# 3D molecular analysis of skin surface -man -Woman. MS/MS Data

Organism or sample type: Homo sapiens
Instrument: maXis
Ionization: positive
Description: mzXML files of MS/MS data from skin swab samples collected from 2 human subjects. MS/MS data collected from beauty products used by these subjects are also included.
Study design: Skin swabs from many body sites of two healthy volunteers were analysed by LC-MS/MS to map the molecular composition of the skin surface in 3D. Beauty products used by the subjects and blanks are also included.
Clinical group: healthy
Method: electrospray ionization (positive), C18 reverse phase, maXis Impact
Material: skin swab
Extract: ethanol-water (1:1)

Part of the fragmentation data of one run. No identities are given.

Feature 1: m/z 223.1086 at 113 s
abundant, > 30 %: [133.9869 147.0692 151.0757 160.0751 162.1210 164.8921 167.0430 178.9800 182.9701 185.0149 191.0014 202.1242 204.1294 207.1085 221.1574]
less abundant, 10–30 %: [76.1020 97.9737 125.0581]

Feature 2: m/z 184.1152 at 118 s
abundant, > 30 %: [99.0502 120.0507 123.0808 124.0852 125.0602 139.0767 141.9599 147.0836 152.9649 164.9661 165.0909 167.1067]
less abundant, 10–30 %: [97.9658 117.0695 155.0691]

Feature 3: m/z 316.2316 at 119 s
abundant, > 30 %: [102.0956 139.0462 144.1181 149.0596 159.0645 176.0238 176.0924 213.1315 216.1273 223.0643 223.0970 228.9730 230.1217 256.2677 301.2449]
low abundance, ≤ 10 %: [237.1879]

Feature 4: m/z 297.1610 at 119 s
abundant, > 30 %: [149.1349 160.9146 161.0939 169.0630 183.9203 211.0102 212.1420 214.0447 219.1171 226.7561 227.0798 232.0973 239.0519 239.0981 239.2458 253.1140 280.1352 283.1723]

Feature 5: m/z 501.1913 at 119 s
abundant, > 30 %: [212.0985 229.0573 245.0707 247.0097 273.9963 274.0260 293.0328 297.1315 299.1451 308.0876 317.0627 339.1160 340.2237 343.8931 363.2067 366.8872 372.9652 387.2384]

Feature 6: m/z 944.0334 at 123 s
abundant, > 30 %: [254.1189 322.9832 335.0207 343.1152 369.1169 370.1308 469.1104 477.5791 499.1221 501.1871 502.1811 575.9058 578.0234 607.0081 635.0307 655.0498 656.9102 810.5823]

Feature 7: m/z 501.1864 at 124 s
abundant, > 30 %: [137.0636 153.0537 175.0115 185.0801 212.1219 223.0527 237.0625 315.0429 318.0098 321.1975 329.1495 343.2148 357.0175 396.9837 441.2867 460.1369 463.3012 499.1354]

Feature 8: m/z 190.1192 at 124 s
abundant, > 30 %: [144.1043]
less abundant, 10–30 %: [81.9839 95.0802 107.9606 145.0778 147.9805 149.0816 165.9903 172.1015 175.1485 188.0210 188.0537 188.0755]
low abundance, ≤ 10 %: [147.9587]

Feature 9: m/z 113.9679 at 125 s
abundant, > 30 %: [98.9770 99.9455]

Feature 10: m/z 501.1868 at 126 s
abundant, > 30 %: [174.0231 183.0552 186.0832 195.9369 251.2120 296.1140 300.1996 303.1341 304.9871 313.0504 327.0373 338.3034 347.1154 350.0133 383.0522 385.9750 455.1221 459.2410]

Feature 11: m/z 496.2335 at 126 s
abundant, > 30 %: [133.0466 139.0417 153.0539 170.0531 179.0707 184.9421 185.0833 186.0916 197.0862 209.0804 217.0514 241.9903 251.0953 281.1007]
less abundant, 10–30 %: [167.0689 170.9964 208.1037 301.0312]

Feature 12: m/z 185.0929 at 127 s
abundant, > 30 %: [107.0156 124.9936 125.0625 141.9631 153.0635 154.0622 155.0370 157.0805 167.9755]
less abundant, 10–30 %: [112.0176 116.9530 143.9557 155.1237 183.1008]

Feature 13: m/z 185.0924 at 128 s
abundant, > 30 %: [105.9354 113.9700 123.0852 127.0468 127.1001 129.9406 131.9743 139.0438 141.9559 145.1232 153.0551 154.0605 155.0344 156.0719 157.0430 157.1228 163.9428 183.0980]

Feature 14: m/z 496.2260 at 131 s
abundant, > 30 %: [170.0540 185.0832 194.0608 195.0571 209.0836 223.0940 227.0931 251.1075 281.1053]
less abundant, 10–30 %: [140.0641 148.0530 154.0647 186.0827 197.0859 267.2786 268.1577 317.1272 477.2307]

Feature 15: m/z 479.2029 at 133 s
abundant, > 30 %: [153.0634 167.0918 170.0606 182.0593 185.0838 197.0803 209.0793 210.9320 221.0833 253.0601 263.0873 264.0932 281.0973 285.1054 392.0384 405.1089 431.1407 460.2814]

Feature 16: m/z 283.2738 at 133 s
abundant, > 30 %: [125.0936 141.0503 141.0668 185.0798 219.0160 223.0880 225.0541 231.0615 231.1583 243.2329 250.0585 263.0916 265.0642 265.1874 265.2554 266.2546 271.0985 281.1242]

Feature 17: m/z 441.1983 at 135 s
abundant, > 30 %: [116.0593 207.0998 226.1061 227.8571 262.1338 270.9445 277.9102 295.1246 295.9799 296.9530 303.0816 324.7339 373.1303 380.1981 387.8611 397.2646 409.8893 439.1817]

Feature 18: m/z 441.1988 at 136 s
abundant, > 30 %: [94.0969 116.0701 131.8760 165.0633 239.0981 241.1456 257.0807 306.0755 331.3226 342.8606 352.0972 356.3219 362.1001 381.2039 396.0125 409.1405 414.2969 423.1906]

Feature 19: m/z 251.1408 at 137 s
abundant, > 30 %: [121.0464 153.0561 157.1030 163.0803 168.0580 171.0926 173.0085 187.9145 190.1334 191.0070 195.0686 209.1182 212.9777 231.0647 232.0835 233.1141 240.0438 242.9643]

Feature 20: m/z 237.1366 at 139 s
abundant, > 30 %: [113.9702 131.0046 134.0515 177.0922 177.1108 183.0579 189.0429 208.1008 218.1081 222.0463 235.0904]
less abundant, 10–30 %: [182.1328]

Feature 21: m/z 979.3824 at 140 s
abundant, > 30 %: [501.1626]
less abundant, 10–30 %: [105.0688 185.0719 332.0405 340.1101 421.2037 424.0470 479.1982 497.1455 499.1421 500.9398 501.0178 501.2405 502.1582 503.1641 648.2274 788.0720 817.8336]

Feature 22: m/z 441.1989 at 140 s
abundant, > 30 %: [140.9559 184.0743 189.0538 223.1061 225.0902 237.0747 251.1253 255.0905 269.0027 269.1071 297.7873 345.1308 351.9631 352.1124 357.0814 382.1412 392.3187 401.2096]

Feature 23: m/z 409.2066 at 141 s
abundant, > 30 %: [125.0648 181.0493 194.0582 195.1325 208.1495 236.0860 241.0160 255.1826 277.0917 278.1594 299.1831 320.1034 329.1566 337.0013 349.0569 351.2093 359.2280 398.8532]

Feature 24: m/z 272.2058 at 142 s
abundant, > 30 %: [85.9719 123.0389 133.1590 150.9413 152.8199 179.1079 182.9985 187.0943 209.0549 212.9719 217.0864 217.1920 225.1021 239.1413 249.1250 255.1413]
less abundant, 10–30 %: [107.0856]
low abundance, ≤ 10 %: [87.9968]

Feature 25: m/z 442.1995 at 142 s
abundant, > 30 %: [94.0989 125.0025 139.1120 171.0770 171.8352 197.0805 234.0357 235.0933 239.1413 241.1223 244.0936 259.0373 263.1273 265.1099 267.1552 305.0916 311.1518 340.2459]

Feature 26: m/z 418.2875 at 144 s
abundant, > 30 %: [110.0757 150.1940 173.0137 181.0520 200.0980 219.1349 223.0942 371.1536 380.7263 388.1123 393.2256 399.1792 401.2418 402.2527 404.1406 404.2046]
less abundant, 10–30 %: [123.0455 241.0932]

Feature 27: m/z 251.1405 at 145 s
abundant, > 30 %: [98.8700 98.9709 115.0155 117.0735 123.0807 140.1654 158.0721 187.1322 191.1443 193.0862 206.0815 208.9482 215.0999 219.0227 232.0789 233.1412]
less abundant, 10–30 %: [228.7652]

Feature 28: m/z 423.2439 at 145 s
abundant, > 30 %: [181.0518 195.0684 199.0267 210.0802 250.0836 291.0843 292.1000 294.1784 295.2067 328.0956 333.0671 335.1696 380.2252 408.8344 420.1460 421.2358 421.2667 421.7179]

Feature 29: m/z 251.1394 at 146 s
abundant, > 30 %: [115.0795 139.0602 144.0822 158.9967 178.9799 189.0645 203.0701 204.0952 209.9592 217.0540 217.1976 231.1432 232.0714 232.1002 233.0744 244.0996 249.0776 249.1467]

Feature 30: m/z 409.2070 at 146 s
abundant, > 30 %: [75.1087 130.0450 137.1286 151.0414 181.1241 209.0806 210.0716 231.0554 263.2401 278.1691 320.1351 362.1302 374.1805 392.2157 406.8492 407.2908 407.4194]

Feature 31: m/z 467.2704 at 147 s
abundant, > 30 %: [151.0438 167.0712 181.0513 225.0839 225.1168 232.0874 239.0949 239.1226 279.1231 282.1428 283.1327 287.1474 381.1183 416.1865 417.2508 464.1655 465.0928 465.1915]

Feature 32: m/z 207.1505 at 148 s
abundant, > 30 %: [107.0465 114.9559 117.0155 143.0832 149.0950 163.9761 177.0445 178.7991 205.0860]

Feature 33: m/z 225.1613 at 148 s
abundant, > 30 %: [119.0065 141.9547 142.0211 143.1046 147.1175 147.9417 155.0692 158.0697 165.0916 166.9557 182.1247 182.9851 186.9256 188.9197 205.1144 207.1373 209.1499 223.0892]

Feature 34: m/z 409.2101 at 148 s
abundant, > 30 %: [97.9698 155.0692 167.0457 209.0751 229.0424 250.0776 253.0287 268.0846 278.1561 296.0453 319.2245 341.7047 354.2254 380.1170 391.4637 391.6803 398.2137 407.1865]

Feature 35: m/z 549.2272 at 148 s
abundant, > 30 %: [115.9587 291.0062 315.0887 365.1383 387.1838 409.1983 411.2770 415.1929 443.4799 458.0943 489.1423 509.7234 510.3121 517.9831 528.9695 533.2255 540.6080 549.2298]

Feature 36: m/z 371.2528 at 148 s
abundant, > 30 %: [107.0897 209.0866 218.9258 228.1368 282.1431 311.0592 323.2192 324.2432 343.7531 347.0039 347.1300 352.1236 368.7308 369.1474 369.1860 369.2257 369.2610 369.2966]

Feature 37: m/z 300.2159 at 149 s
abundant, > 30 %: [158.0873 179.1772 193.1375 195.1270 215.0447 216.1238 227.1384 227.9686 234.1941 239.0860 239.2360 240.2567 241.1335 250.1568 257.2510 258.2533 259.0758 265.1618]

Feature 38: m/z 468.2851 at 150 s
abundant, > 30 %: [114.0573 134.9979 163.1108 193.0450 195.1243 208.0578 213.1085 234.0917 250.7768 253.1080 259.0776 269.1333 281.1369 282.1232 283.1235 283.1541 285.1294 421.3304]

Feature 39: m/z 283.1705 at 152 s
abundant, > 30 %: [113.0626 118.9696 124.8557 191.0070 196.1262 209.0923 221.8772 227.0770 236.0768 237.0992 242.0738 245.9876 251.0858 260.0793 265.1456 266.1445 270.0840 281.1364]

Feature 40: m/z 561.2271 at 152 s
abundant, > 30 %: [131.0023 163.0752 181.0493 211.0941 230.9075 251.1235 278.0831 321.1339 372.0974 381.0837 415.1848 441.0442 445.2081 448.1143 517.6887 558.1690 559.1115 559.5662]

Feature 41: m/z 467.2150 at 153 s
abundant, > 30 %: [130.0768 165.0199 173.0137 177.0603 180.9689 184.0795 256.3218 258.7617 265.1032 274.1215 282.1463 324.3111 339.0794 379.8530 416.2273 421.1339 443.2240 465.6725]

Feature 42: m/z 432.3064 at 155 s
abundant, > 30 %: [415.2545]
less abundant, 10–30 %: [177.1132 221.1415 222.1231 223.0673 227.0408 243.1274 247.2562 263.0916 296.1957 303.0851 371.1879 384.1040 393.6951 408.1830 411.1677 417.2620 430.1827]

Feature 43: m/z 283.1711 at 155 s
abundant, > 30 %: [143.0807 154.8709 179.1104 183.1384 216.1695 220.1404 221.0478 223.2040 228.1246 240.1701 241.1116 242.0829 243.2376 247.1280 247.2478 251.0756 265.1404 281.1385]

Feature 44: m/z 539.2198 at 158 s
abundant, > 30 %: [141.0693 162.9278 163.0650 167.0688 207.1000 259.9348 296.1103 316.0926 317.0748 317.1443 365.0714 389.9453 466.2483 480.9778 489.4944 507.1252 507.5151 524.2292]

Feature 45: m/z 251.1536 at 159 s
abundant, > 30 %: [129.0666 175.1010 191.1042 192.1100 214.1109 216.0789 217.0571 232.0822]
less abundant, 10–30 %: [111.0802 121.0975 157.0830 170.8792 195.0741 209.0779 215.0680 219.7687 231.1343 232.1277]

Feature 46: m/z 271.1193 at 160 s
abundant, > 30 %: [271.1161]
less abundant, 10–30 %: [75.9563 103.0368 125.0581 144.9531 145.0777 157.0630 165.0711 173.1001 191.0400 207.1458 221.0627 226.0615 229.2141 235.1329 239.1443 248.8737 254.0617]

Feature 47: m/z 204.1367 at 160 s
abundant, > 30 %: [139.0415 145.9323 158.1175 160.1028 170.0133 187.1160 202.1842]
less abundant, 10–30 %: [85.0903 128.9490 131.0022 132.0887 132.1093 144.1085 144.9986 159.0193]

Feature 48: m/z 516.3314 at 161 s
abundant, > 30 %: [245.2328 261.1650 265.1393 265.1649 305.1620 306.1904 316.1385 401.2014 403.0930 415.4847 428.1089 435.1044 460.7557 472.0715 499.2753 500.2789 510.6985 514.1447]

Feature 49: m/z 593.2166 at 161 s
abundant, > 30 %: [167.0405 175.1220 193.0531 228.1397 251.1486 307.1453 309.1324 311.1306 365.1397 367.1655 372.1548 383.2037 470.7321 515.6801 551.2368 584.6732 590.0613 590.3486]

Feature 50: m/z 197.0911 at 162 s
abundant, > 30 %: [109.0779 111.0802 112.9505 115.0391 122.0168 141.1024 156.0247 161.0409 165.1324 167.0714 170.9754 176.0714 178.0361 178.1291 179.0945 179.1132 183.1897 195.1214]

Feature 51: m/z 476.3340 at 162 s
abundant, > 30 %: [170.0659 195.0287 229.1618 257.1254 259.0628 269.0515 285.0385 344.1926 350.0912 351.1458 387.1485 389.1048 391.1175 405.2335 415.2443 457.4810 459.2793 460.2758]

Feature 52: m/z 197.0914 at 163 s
abundant, > 30 %: [117.0413 123.9788 133.0855 150.0379 153.1373 167.0688 195.0658]
less abundant, 10–30 %: [155.8284]
low abundance, ≤ 10 %: [193.7727]

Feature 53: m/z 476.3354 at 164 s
abundant, > 30 %: [459.2779]
less abundant, 10–30 %: [129.1073 133.0648 177.1150 192.1031 205.0716 258.1156 265.1778 266.1801 337.1145 343.0781 344.0925 354.2402 391.1161 414.1148 460.3253 463.3223 472.0500]

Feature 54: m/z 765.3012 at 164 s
abundant, > 30 %: [147.0692 149.0548 188.0672 205.0830 323.0724 337.0999 383.1882 402.1638 533.1426 587.8486 603.1845 617.8519 683.2422 715.0483 737.2054 739.8067 740.3427 763.7925]

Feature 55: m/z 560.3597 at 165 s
abundant, > 30 %: [109.0613 176.0291 178.1185 181.0503 201.0111 219.1037 221.0805 221.1456 241.1087 279.1360 313.0925 329.0844 469.1017 471.6740 473.1490 543.2976 544.3123 554.2266]

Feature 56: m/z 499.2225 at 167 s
abundant, > 30 %: [110.0382 125.0560 151.0384 153.0168 169.0528 185.0820 218.0963 235.1026 289.1591 293.1396 297.0712 297.2382 303.1217 313.0853 320.1035 438.1862 438.4445 495.9395]

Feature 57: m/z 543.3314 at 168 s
abundant, > 30 %: [114.1040 133.0649 159.0772 167.0740 181.0481 196.1067 219.1012 248.9185 295.0908 309.1157 325.1577 349.1996 402.6579 451.5035 455.2493 490.4680 506.0638 506.6146]

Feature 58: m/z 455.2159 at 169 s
abundant, > 30 %: [110.0381 113.1049 164.0907 185.1260 227.1214 229.0454 239.0888 281.0610 323.2370 337.0926 343.2514 351.0302 377.0580 397.1182 428.0805 448.7505 453.1751 453.3912]

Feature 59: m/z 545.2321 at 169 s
abundant, > 30 %: [163.0726 183.0523 220.0490 299.9270 324.1500 325.1324 327.1450 359.2015 371.1612 389.1205 396.9834 399.6922 419.0702 442.0309 446.7167 498.9929 499.2018 507.9904]

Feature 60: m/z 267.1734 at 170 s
abundant, > 30 %: [174.0151 191.0179 207.0771 209.1229 229.2206 249.1144 265.1059 265.1422]
less abundant, 10–30 %: [115.9523 123.0853 141.0917 203.1781 205.0830 205.1999 222.1203 229.0755 238.1452 257.7513]

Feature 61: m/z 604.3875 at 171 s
abundant, > 30 %: [315.1522 349.1954 361.0898 371.1190 517.7067 587.3278 602.8180]
less abundant, 10–30 %: [147.0764 165.0762 195.0797 258.0357 355.1585 361.1276 455.0962 456.0944 480.1437 588.3263 589.3326]

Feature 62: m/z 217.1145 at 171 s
abundant, > 30 %: [91.0375 97.0619 113.0711 141.9544 145.0657 158.0747 173.0582 173.0844 178.0733 182.1273 185.0447 185.1205 188.0754 189.0893 196.0704 201.1437 215.0825 215.1176]

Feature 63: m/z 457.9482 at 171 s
abundant, > 30 %: [129.1027 135.0440 155.0667 160.1431 174.0308 181.0439 183.0415 307.0582 313.1346 314.0615 328.2185 389.0145 389.1754 393.1546 393.2769 431.1493 437.1825 455.2119]

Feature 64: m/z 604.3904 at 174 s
abundant, > 30 %: [164.9841 181.0510 182.0536 217.0834 240.0160 261.1072 268.0633 301.0896 301.1345 331.1706 366.1596 406.1112 443.1738 476.1100 484.2032 537.0923 587.3264 588.3419]

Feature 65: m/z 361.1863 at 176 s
abundant, > 30 %: [165.0635 174.0703 179.0680 181.0912 207.1087 225.1171 228.1068 234.1058 239.0644 250.0844 256.1341 271.1219 287.1255 298.1137 307.1525 313.0996 341.2121 359.1629]

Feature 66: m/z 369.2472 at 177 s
abundant, > 30 %: [128.0896 131.0843 137.0635 150.1039 153.0857 159.1148 181.9609 183.0686 192.0398 269.0157 285.1159 309.1717 325.1003 341.0945 346.1446 359.1791 367.1687 367.2111]

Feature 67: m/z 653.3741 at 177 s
abundant, > 30 %: [110.0737 133.0672 137.0612 215.0739 235.0476 239.1506 281.1379 305.0009 336.1836 367.1758 405.0694 415.1483 445.1452 471.0520 494.1815 533.2117 588.6984 643.0494]

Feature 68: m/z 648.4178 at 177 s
abundant, > 30 %: [166.9814 177.1148 199.1336 221.1472 231.0557 287.1528 328.9545 361.1845 363.1425 363.1918 365.1894 367.1543 372.0552 412.0078 535.3093 631.3572 632.4256 634.3588]

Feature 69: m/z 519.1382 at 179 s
abundant, > 30 %: [98.9770 109.1008 129.0847 137.0612 183.1117 193.1584 227.1491 237.0932 258.0807 265.1392 279.1229 358.1089 398.0034 460.8800 516.1976 516.2727 517.2272 517.2589]

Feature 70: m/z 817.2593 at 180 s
abundant, > 30 %: [199.0691 240.7289 291.1456 295.1832 313.0962 368.0931 370.9622 378.0830 398.2377 414.0423 425.1010 453.2221 488.4430 533.1339 646.3593 672.2390 686.1015 740.3325]

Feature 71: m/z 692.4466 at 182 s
abundant, > 30 %: [181.0538 209.1470 229.9206 267.1569 284.0986 285.1411 325.2029 373.1076 558.1548 675.3854 676.3893 684.4341]
less abundant, 10–30 %: [127.0443 285.0856 290.9417 339.1858 400.1340 561.1443]

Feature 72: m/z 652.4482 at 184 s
abundant, > 30 %: [285.1308 393.1869 635.3786]
less abundant, 10–30 %: [204.9834 261.1523 285.2234 295.0805 351.1943 353.2073 385.1112 387.1094 388.1202 394.1714 407.2109 464.7071 525.1501 636.2648 650.6260]

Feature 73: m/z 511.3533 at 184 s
abundant, > 30 %: [128.0692 182.1300 267.1577 268.1633]
less abundant, 10–30 %: [142.0211 181.0506 211.0883 243.1369 247.1282 269.0951 296.1275 297.1146 313.1006 326.1632 327.7465 329.0952 394.6990 464.1581]

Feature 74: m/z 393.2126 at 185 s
abundant, > 30 %: [97.0345 132.0773 135.0903 160.9955 179.0679 186.1048 227.1249 236.0126 243.1400 244.9961 259.0789 311.1728 332.2253 347.0187 369.2468 391.1445 391.1569 391.1667]
